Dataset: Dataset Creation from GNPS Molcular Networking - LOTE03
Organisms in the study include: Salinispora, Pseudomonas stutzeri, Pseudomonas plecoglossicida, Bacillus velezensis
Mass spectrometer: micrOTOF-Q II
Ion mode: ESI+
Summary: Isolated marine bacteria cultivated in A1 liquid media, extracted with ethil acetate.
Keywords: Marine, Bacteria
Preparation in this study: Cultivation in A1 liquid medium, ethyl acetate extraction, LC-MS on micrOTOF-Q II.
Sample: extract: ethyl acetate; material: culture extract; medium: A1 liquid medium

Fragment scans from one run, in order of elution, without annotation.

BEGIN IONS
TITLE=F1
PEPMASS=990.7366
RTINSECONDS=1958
103.1378 15
110.1063 60
121.0993 77
125.1292 73
177.0984 63
299.9213 35
306.7821 19
311.3729 50
325.3279 52
337.2861 81
341.4154 67
369.3529 100
369.9166 17
385.0907 40
540.4177 63
544.7800 60
599.2441 29
629.5977 27
711.6535 27
735.5290 67
831.5669 50
844.5453 15
866.7047 60
973.6014 33
973.7590 19
975.6760 31
986.1165 44
END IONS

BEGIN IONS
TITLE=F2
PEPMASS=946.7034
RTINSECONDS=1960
133.0862 63
291.2054 24
340.3685 59
355.2668 45
398.2463 69
428.4461 33
441.2476 43
485.3256 53
520.2162 100
543.5280 43
681.4218 65
824.6168 41
827.2311 29
871.4827 67
872.6334 37
926.2546 24
930.7352 51
931.2507 33
931.6846 73
932.6769 45
943.5233 27
943.7537 43
END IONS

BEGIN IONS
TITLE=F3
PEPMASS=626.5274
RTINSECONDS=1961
117.0936 7
121.0477 4
257.2444 4
283.2568 8
297.2741 5
301.2721 100
302.2682 20
309.2045 7
317.6845 5
319.2884 11
330.2874 4
359.3157 21
415.2576 7
417.3625 7
418.3197 5
453.3452 5
473.3159 7
475.3967 4
609.4853 34
610.5040 9
623.3691 5
624.4850 11
END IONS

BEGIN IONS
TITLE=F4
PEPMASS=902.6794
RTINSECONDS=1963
115.0629 42
283.0128 9
311.3472 24
313.1040 45
341.3720 44
350.4259 28
370.2543 21
383.2273 12
399.2334 32
441.6553 26
485.2930 35
545.4837 33
617.4255 41
625.8209 14
632.6766 65
637.3657 35
691.4352 12
737.2884 19
756.4893 14
830.8530 11
882.4385 8
882.8563 21
887.6957 100
899.3325 19
899.6105 8
900.7240 36
END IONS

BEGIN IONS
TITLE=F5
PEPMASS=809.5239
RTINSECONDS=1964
89.0494 49
262.7187 47
263.8459 23
297.2824 49
309.2211 36
311.2946 100
311.8554 24
335.2057 37
369.3599 74
373.1358 37
375.3105 51
407.3273 52
423.3009 51
425.2967 46
427.4287 43
432.2966 63
436.2999 60
439.3083 42
446.4336 45
486.6814 39
494.5184 45
523.3478 27
550.5236 40
563.3860 25
578.4691 28
581.4016 27
600.4780 30
622.4859 35
634.3608 25
648.4372 24
780.4127 47
781.5484 29
793.6907 43
794.6840 69
795.5093 49
796.0806 24
END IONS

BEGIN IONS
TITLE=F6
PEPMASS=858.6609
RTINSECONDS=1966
117.0973 29
265.1562 29
279.1741 16
295.1741 14
315.1400 30
340.3262 35
349.2407 38
366.0995 37
407.4786 39
547.3486 26
591.3635 23
746.3402 12
753.5195 29
770.4605 24
772.7541 10
784.5428 35
786.0468 16
830.7001 9
834.5793 20
841.5933 23
842.6292 65
843.6137 49
844.6360 27
855.4483 17
856.4073 7
858.6599 100
END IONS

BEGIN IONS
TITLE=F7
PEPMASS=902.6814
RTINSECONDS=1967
123.1260 15
283.2921 57
636.3934 54
799.5853 67
831.5897 16
882.5314 10
886.5987 69
887.6824 100
888.6573 41
END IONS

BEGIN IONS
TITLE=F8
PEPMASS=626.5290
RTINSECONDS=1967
101.0623 5
103.0479 4
292.7029 4
301.2718 100
302.2775 18
305.2526 5
311.2910 39
312.3037 7
319.2879 11
359.3150 21
360.3221 10
377.3239 4
415.2453 16
417.3529 7
418.3518 6
435.3680 5
609.4949 26
610.5283 7
611.4807 5
END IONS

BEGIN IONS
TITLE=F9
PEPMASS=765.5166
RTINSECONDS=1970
99.0793 3
111.0637 3
117.0919 3
121.0590 3
216.1970 3
278.2146 4
287.1690 3
291.2238 4
311.3000 27
312.2837 4
313.2302 3
314.2558 3
316.2549 3
321.7361 3
326.2182 3
335.2656 3
336.2600 3
336.7353 3
341.3355 4
342.3532 4
351.2679 3
352.3453 3
395.3378 4
402.2878 4
440.8141 4
491.4196 3
493.4405 3
495.3431 4
524.2811 3
651.4111 3
669.4298 6
683.3989 3
720.5103 3
750.5289 4
763.5367 4
765.5065 100
END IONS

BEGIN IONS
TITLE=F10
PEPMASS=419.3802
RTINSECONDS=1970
84.0699 26
95.0900 39
109.0849 49
110.0981 45
135.1201 50
277.2068 19
281.9016 12
282.0176 16
290.2798 14
291.2607 48
292.9384 11
293.0752 16
296.2345 34
296.7381 16
305.0322 52
308.2170 36
343.3163 41
349.2058 41
351.2619 31
365.3201 100
370.2524 24
374.7167 23
379.1609 8
383.3315 30
389.1174 11
389.9898 34
402.2776 51
417.3174 31
END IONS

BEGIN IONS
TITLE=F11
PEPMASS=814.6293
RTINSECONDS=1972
95.0815 2
111.1103 1
133.0890 5
309.1805 4
327.2142 1
339.3225 4
340.3390 1
341.3383 1
353.2300 2
354.2238 1
383.3274 2
384.3473 3
398.2655 1
427.4011 1
441.2712 1
485.2859 1
515.4386 1
516.4632 1
529.3314 1
547.3234 3
548.3185 1
549.3310 1
577.4675 1
736.0884 1
754.5679 1
780.5639 1
797.5917 14
798.5906 24
799.6024 8
800.6135 1
801.6033 1
814.6251 100
END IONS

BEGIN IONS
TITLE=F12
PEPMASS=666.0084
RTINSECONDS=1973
117.0838 57
129.1211 19
233.1576 21
262.1730 18
272.1702 25
283.2514 88
284.2763 21
291.2151 48
292.2585 18
297.2767 18
306.2367 21
308.2973 21
309.2282 22
310.2160 18
311.2769 42
329.2260 21
335.0520 18
342.3579 19
349.2535 72
356.0967 18
363.2450 26
367.2739 18
382.3276 17
407.2985 100
409.2950 31
442.3337 29
465.3168 37
466.3327 33
482.3779 19
500.4123 18
523.3624 20
540.3958 27
547.3268 17
653.4875 37
663.4647 80
664.4429 33
END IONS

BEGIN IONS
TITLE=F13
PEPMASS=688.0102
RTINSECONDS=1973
99.0655 23
102.0660 23
103.0716 22
117.0892 100
281.1835 53
291.2245 36
291.7323 27
301.2460 30
305.2581 60
306.2670 22
309.2625 24
320.7343 23
335.2353 45
350.2772 47
368.2066 23
393.2871 24
402.9286 24
407.2785 27
408.2989 25
429.0774 46
431.0633 45
462.3232 27
465.3491 49
499.9506 24
503.3290 59
504.3120 24
542.4255 24
555.4084 27
557.4357 26
635.4201 66
646.5172 25
652.5580 26
671.5009 52
672.5051 50
685.5397 32
686.1605 54
END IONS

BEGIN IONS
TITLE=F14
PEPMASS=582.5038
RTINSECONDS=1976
94.0620 9
109.0856 8
228.0761 8
262.0741 7
283.2690 7
285.2672 11
291.2364 16
293.1868 8
296.2292 10
301.2672 8
302.0628 10
311.3127 7
312.2941 8
313.1495 7
315.2813 100
317.2645 9
319.2469 13
329.2919 8
367.2325 12
371.2269 20
373.3294 24
389.3734 8
391.3243 8
393.3191 10
395.3055 8
397.3838 7
551.3286 7
562.4660 9
564.3492 7
565.3315 7
565.4465 15
566.4759 24
566.6095 14
567.4508 7
568.4314 11
580.4672 9
END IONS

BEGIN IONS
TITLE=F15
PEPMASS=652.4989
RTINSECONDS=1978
133.0832 7
283.2605 5
309.2850 10
313.3036 19
327.1890 6
353.2040 5
357.3297 17
415.2512 20
507.4057 5
551.4635 4
595.4720 5
639.5026 100
652.4993 63
END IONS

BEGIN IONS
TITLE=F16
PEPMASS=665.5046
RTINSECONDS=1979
117.0978 30
262.1990 26
272.1807 16
283.2634 27
291.2183 100
292.2134 16
297.2707 15
300.2331 17
319.7381 14
335.2599 14
347.2661 14
349.2608 68
350.2893 19
367.2549 29
389.2926 20
389.3998 15
407.2993 87
408.3087 47
425.3878 14
447.3889 14
463.4033 18
465.3243 40
466.3584 19
480.3848 14
483.3352 21
508.4119 14
509.3996 17
521.4291 15
523.3658 19
540.3929 14
598.4298 25
662.4814 68
662.6999 14
663.4959 58
END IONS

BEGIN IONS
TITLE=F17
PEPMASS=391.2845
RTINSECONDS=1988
108.9077 12
121.0390 68
143.0237 16
149.0284 100
150.0474 46
285.2350 40
299.2944 40
300.2847 13
303.1559 23
303.7460 12
327.0690 10
334.1950 32
348.1826 6
375.3101 30
375.4418 7
389.1012 29
389.2865 46
END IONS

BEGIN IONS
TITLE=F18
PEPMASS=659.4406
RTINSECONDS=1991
95.0723 4
107.0412 3
283.3415 4
295.6881 4
310.2983 3
314.2786 5
315.2903 4
317.2480 5
324.1293 3
329.1939 4
341.2439 3
353.2002 4
369.3446 3
372.2485 3
388.2198 4
407.2998 3
416.2556 3
421.3513 4
441.3089 7
442.2751 5
459.2745 18
460.2789 7
491.4276 3
510.4121 3
530.3422 4
552.4925 4
623.4468 3
639.4916 6
640.4712 7
640.7234 3
641.5144 6
642.4692 13
644.4803 3
656.5350 7
657.5564 13
659.4468 100
END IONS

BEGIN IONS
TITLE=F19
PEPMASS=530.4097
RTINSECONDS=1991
105.0612 5
113.0556 4
121.0966 4
259.2561 5
277.0693 4
281.3417 6
285.1684 4
287.1690 6
291.2275 14
295.1171 4
309.2301 5
311.1910 5
311.7777 4
329.1893 5
359.2009 7
375.3489 4
379.1501 4
383.2900 5
389.2437 5
394.3201 6
395.0974 5
421.3732 4
449.9038 4
492.5154 5
493.3292 5
494.3454 5
510.4038 10
511.4152 6
511.5485 4
515.2912 5
516.3112 4
525.7426 4
526.4427 8
527.4641 4
528.4462 19
530.4074 100
END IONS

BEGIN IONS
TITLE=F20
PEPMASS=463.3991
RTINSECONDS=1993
103.0686 12
107.0575 18
119.0729 18
267.2376 24
280.2167 17
283.1496 5
283.2571 100
283.7298 6
285.8801 6
289.1117 17
299.1163 11
303.0893 10
314.8975 6
320.2611 7
321.8351 6
346.3141 22
366.3272 10
401.0509 6
414.1313 17
416.9093 9
418.3524 11
418.9551 11
419.3754 35
419.9495 11
421.3029 20
426.3174 6
427.9500 10
429.2643 7
434.3660 11
437.1333 13
441.3930 13
445.3036 7
445.4099 19
460.4124 10
461.2225 14
461.3749 14
END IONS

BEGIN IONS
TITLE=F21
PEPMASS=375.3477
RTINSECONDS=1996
97.0951 68
107.1084 65
144.9821 65
180.8937 68
181.1598 74
274.2537 84
275.2744 53
284.2444 63
291.1954 75
294.2105 53
321.8502 21
334.1487 56
352.8812 39
353.1454 28
353.2631 9
357.2698 46
361.1689 40
369.8852 18
373.2854 100
END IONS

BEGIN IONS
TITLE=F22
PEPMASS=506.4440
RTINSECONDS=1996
109.1011 6
133.0872 7
262.9194 4
277.2826 4
339.3165 13
340.3681 7
355.3239 4
363.1827 5
383.3430 14
384.3311 4
403.2929 5
445.3944 12
446.3776 5
461.2539 6
489.4103 100
490.4209 27
490.5852 5
491.4218 5
504.4470 14
END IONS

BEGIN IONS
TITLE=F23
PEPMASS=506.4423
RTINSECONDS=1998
95.0799 7
133.0837 10
339.3263 14
383.3569 6
384.3567 5
445.3823 11
461.2473 5
489.4160 100
490.4204 21
491.4264 6
504.3905 5
END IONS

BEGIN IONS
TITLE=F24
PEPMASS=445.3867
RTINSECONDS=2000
74.0651 24
106.1044 15
163.0695 32
286.8765 15
288.7602 19
293.8469 9
309.3319 19
316.2872 25
331.2732 31
332.2352 33
399.2605 24
427.3638 100
428.3697 34
429.4542 27
443.3194 55
END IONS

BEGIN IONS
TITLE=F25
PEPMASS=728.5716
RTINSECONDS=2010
165.0854 39
285.2038 23
291.2058 68
299.3104 23
311.3022 29
312.1746 23
313.2845 27
315.2932 100
317.2419 43
327.1819 30
329.3190 24
335.2517 34
341.3698 31
345.3090 59
357.3092 26
363.2841 40
367.2291 30
379.1889 35
385.7812 23
403.3366 41
405.3278 36
420.2077 34
425.3047 26
465.3638 41
473.3037 41
479.4106 32
480.4068 34
489.2763 41
503.2853 27
523.4318 25
538.4520 25
546.4962 25
566.2730 30
711.5701 38
725.6219 61
726.6374 54
END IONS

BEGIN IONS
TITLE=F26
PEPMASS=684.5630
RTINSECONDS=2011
117.0898 14
265.1541 10
301.2683 100
302.2735 17
302.7151 12
303.2635 9
309.1943 12
339.3903 7
341.3516 8
354.2388 9
356.2800 8
359.2932 19
361.0114 10
361.2093 9
372.2222 10
373.2180 10
385.3629 8
417.3714 10
417.4741 9
457.3265 11
461.2484 9
477.4196 9
493.3880 10
493.5873 9
521.4106 8
533.4246 10
641.5465 8
647.6251 9
649.5881 8
650.5448 12
665.5368 19
666.4820 13
667.5240 36
667.7117 10
669.5309 11
682.5521 27
END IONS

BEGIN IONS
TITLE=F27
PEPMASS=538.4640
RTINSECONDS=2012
103.0397 9
107.0773 8
111.1256 7
119.0784 9
244.0940 5
271.1312 6
271.2552 33
273.2355 9
286.7354 5
296.2892 6
303.2199 8
311.2020 14
312.2796 6
327.1955 25
328.8384 5
329.3033 100
330.3035 39
331.3035 16
338.2084 5
348.3033 10
350.9163 4
354.3267 5
363.2956 11
387.3270 8
396.3649 7
405.3444 12
445.4006 14
496.4835 5
520.8311 4
520.9518 5
521.4299 33
522.0114 4
522.4254 9
535.4872 7
536.3268 15
536.5936 39
END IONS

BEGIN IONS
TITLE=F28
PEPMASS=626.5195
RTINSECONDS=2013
117.0809 20
121.0912 18
269.2338 14
282.0511 16
283.2583 44
287.2384 13
299.2941 62
300.2826 18
300.3549 13
319.2521 14
323.2120 26
343.3287 65
344.3206 22
345.2970 15
365.1807 15
387.3328 30
404.1486 18
415.2420 22
418.3469 16
428.2061 15
436.8164 25
447.3278 15
463.2847 17
496.5243 14
517.2604 18
523.3535 19
523.5004 14
533.4284 30
591.4892 16
605.3774 17
606.5419 18
609.5146 44
610.5407 30
618.7723 15
624.6657 26
626.5206 100
END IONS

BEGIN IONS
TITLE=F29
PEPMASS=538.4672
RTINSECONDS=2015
57.0625 7
95.0858 6
97.0868 6
103.0600 6
109.0906 6
197.2331 5
271.2572 23
272.2626 13
283.1700 17
283.2884 5
285.2720 20
291.1974 10
291.2859 6
308.2004 7
320.2266 5
326.3521 6
327.1939 16
329.3019 100
330.3059 37
331.3349 6
347.3414 10
349.3214 5
353.2605 5
371.2686 5
374.2750 5
387.3493 28
388.3497 5
406.3259 5
435.6987 7
439.0730 5
445.3803 6
519.4048 6
521.4529 28
535.3932 6
535.5061 6
536.6014 32
END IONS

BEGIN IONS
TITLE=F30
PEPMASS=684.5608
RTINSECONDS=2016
124.0691 13
153.9443 11
231.1609 13
271.2525 12
279.1896 12
301.2756 100
302.2820 27
312.1972 13
315.3009 11
319.2725 24
331.2705 12
349.2665 15
350.2657 18
355.2294 15
359.3180 27
377.3181 19
389.2784 15
405.7731 12
418.3401 11
425.3564 11
464.3429 18
471.3845 15
479.2501 12
500.3283 11
523.3729 12
535.2791 12
560.6316 22
597.3012 13
614.4327 12
640.4822 11
667.5156 57
668.5250 45
669.5308 11
679.3743 13
681.5031 23
682.5443 30
END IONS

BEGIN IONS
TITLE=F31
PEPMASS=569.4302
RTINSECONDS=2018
96.1038 18
102.1157 19
115.0733 20
133.0792 18
149.0989 15
284.1243 15
291.2139 14
293.3385 19
310.2188 20
311.2861 59
312.2990 42
313.3099 24
314.3235 14
315.2707 19
328.2041 19
330.3007 14
331.2454 20
358.2464 15
366.2827 15
371.2316 100
372.2330 29
385.2404 13
389.2719 23
391.2343 20
426.3116 13
427.3319 21
442.3440 16
467.3460 13
482.3416 15
487.3344 14
551.4282 20
553.4374 51
554.4443 15
566.5613 19
567.3732 19
567.5654 33
END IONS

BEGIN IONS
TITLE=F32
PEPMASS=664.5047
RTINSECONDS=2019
134.1014 34
270.6989 34
272.1881 44
282.1935 34
283.2579 54
284.2530 49
289.2382 27
290.2207 44
291.2087 100
295.1492 25
297.2787 87
331.2451 48
332.1794 24
347.2652 50
349.2689 65
384.2947 35
387.2129 27
387.3107 25
389.2322 29
407.3084 62
425.3217 37
431.2912 27
437.8931 30
465.3299 48
467.3857 34
484.3393 29
491.3040 27
499.3954 24
506.3767 30
521.3934 31
558.4120 30
597.4849 25
614.4547 24
627.5045 41
657.5034 25
662.5435 25
END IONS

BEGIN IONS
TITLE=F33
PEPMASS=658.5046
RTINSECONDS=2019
95.0877 22
119.0422 31
257.1706 19
277.1923 21
280.1945 31
283.2796 25
284.2038 52
312.3177 21
317.1178 25
333.2035 19
339.2806 20
353.2116 33
382.2547 24
388.2403 22
393.2708 22
397.2591 19
401.2825 23
407.2797 29
411.3211 23
413.2867 20
414.2699 45
415.2574 37
417.3248 27
459.2899 79
460.2931 27
469.8385 34
472.3491 19
515.3345 26
530.3789 22
586.3961 25
611.3528 29
640.5416 22
641.5233 100
642.5172 28
655.6735 24
656.5231 61
END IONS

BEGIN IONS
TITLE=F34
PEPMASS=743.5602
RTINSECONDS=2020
91.0494 41
105.0619 52
106.0690 42
109.0951 48
133.0770 54
157.1181 48
264.2162 61
273.1878 49
290.7329 57
291.2177 77
293.1744 43
305.2343 45
307.2259 36
309.2662 47
315.2870 45
331.2359 49
338.2789 41
341.3372 38
362.3275 36
409.2932 43
411.8008 39
412.3990 40
415.2667 49
425.3192 37
433.2625 58
505.4163 41
547.3446 52
608.7780 57
619.4234 52
727.5422 42
727.6757 46
729.4979 52
729.6763 40
736.5134 37
740.5407 100
741.5439 49
END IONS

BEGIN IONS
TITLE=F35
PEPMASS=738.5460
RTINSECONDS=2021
115.0580 28
117.0995 31
121.0885 24
274.1956 36
283.1648 26
283.2723 52
291.2284 66
292.2245 33
309.2678 100
310.2992 30
314.7240 32
317.2617 28
339.3187 37
349.2981 49
371.2430 24
387.2910 71
387.8994 26
390.3008 26
395.3207 33
396.3456 23
403.4247 24
407.2907 48
429.2881 23
431.2737 23
451.2604 25
465.3371 67
524.3572 27
530.3591 30
543.5056 31
560.4997 44
586.3899 23
722.5047 51
723.5520 23
735.5056 79
736.4976 38
736.6467 45
END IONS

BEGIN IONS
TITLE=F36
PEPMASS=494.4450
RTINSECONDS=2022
97.0988 27
102.1272 18
103.1305 19
114.0606 7
261.8150 12
283.1736 29
286.2716 20
308.2043 19
326.3167 23
327.7325 5
337.2639 17
340.3027 24
343.1554 18
343.3254 100
343.8927 6
344.2289 6
344.3513 34
353.1586 19
356.9489 9
361.1733 7
391.3372 7
401.3618 17
406.7609 20
431.3188 24
433.3092 22
434.1236 9
447.3638 8
452.4691 18
464.3795 13
474.8824 38
478.3888 14
479.3724 27
490.4443 14
491.4557 20
492.4356 57
END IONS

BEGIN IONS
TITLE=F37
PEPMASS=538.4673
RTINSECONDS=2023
178.1054 14
269.2488 9
270.3280 11
271.2567 26
271.3421 10
284.3248 8
285.2652 21
299.2872 72
300.2919 11
302.2770 7
307.3145 10
327.1946 37
327.3490 7
329.3047 100
330.3542 13
343.3286 25
344.3115 7
350.3420 11
387.3438 24
395.2663 8
413.3000 9
424.3727 13
439.2664 11
456.3558 7
479.3919 21
492.5189 9
496.3185 13
497.3889 13
516.4456 7
521.4246 27
523.3449 9
523.5335 9
535.4890 16
536.1509 7
536.5184 35
536.7637 9
END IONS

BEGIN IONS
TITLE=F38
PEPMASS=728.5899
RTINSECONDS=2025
267.1965 4
282.1438 4
285.2810 22
286.2890 5
287.2943 8
292.2373 5
311.1561 4
311.3097 9
312.3000 10
313.1697 6
325.2032 5
329.3083 11
330.3243 5
338.3964 5
344.3149 4
345.1773 5
345.2844 5
346.7498 5
419.2542 5
421.3482 5
441.3234 6
451.2726 4
462.3985 5
479.3899 8
519.4435 6
520.4291 5
537.4243 6
690.7538 6
709.5488 7
711.5800 16
711.7755 5
711.8974 5
712.5593 15
726.0193 5
726.5413 11
728.5842 100
END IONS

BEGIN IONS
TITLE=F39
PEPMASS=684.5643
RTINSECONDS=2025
117.0889 19
271.2395 11
273.1903 13
279.1621 17
281.1884 12
283.1721 13
291.2167 12
298.6750 10
301.2689 41
302.2947 14
312.2847 13
315.2920 26
323.2021 14
329.3112 39
355.0793 11
377.3007 12
392.3155 11
415.2399 10
417.2575 10
417.4039 19
436.3673 17
441.3696 11
464.3120 12
475.4006 22
498.4507 10
519.3564 12
531.3779 10
543.3908 18
621.3993 12
659.3931 12
667.5197 54
668.3133 11
668.5286 37
681.5232 10
682.5589 25
684.5632 100
END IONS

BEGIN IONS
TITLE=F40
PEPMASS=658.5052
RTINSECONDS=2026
102.1283 9
115.1033 9
258.2070 10
278.2631 8
283.2716 8
292.2406 9
292.7271 11
297.1522 14
309.1827 8
313.2827 8
314.8660 12
317.2664 8
335.2511 9
371.2330 15
385.2354 11
391.3322 11
403.2294 14
441.3272 8
458.4188 9
459.2714 42
461.3091 13
473.3178 12
485.8352 9
498.4522 11
515.3676 20
516.3767 26
529.3860 23
553.4097 9
588.4105 16
639.5226 11
641.4935 59
642.5130 9
643.5031 12
655.4384 14
655.6243 12
658.5045 100
END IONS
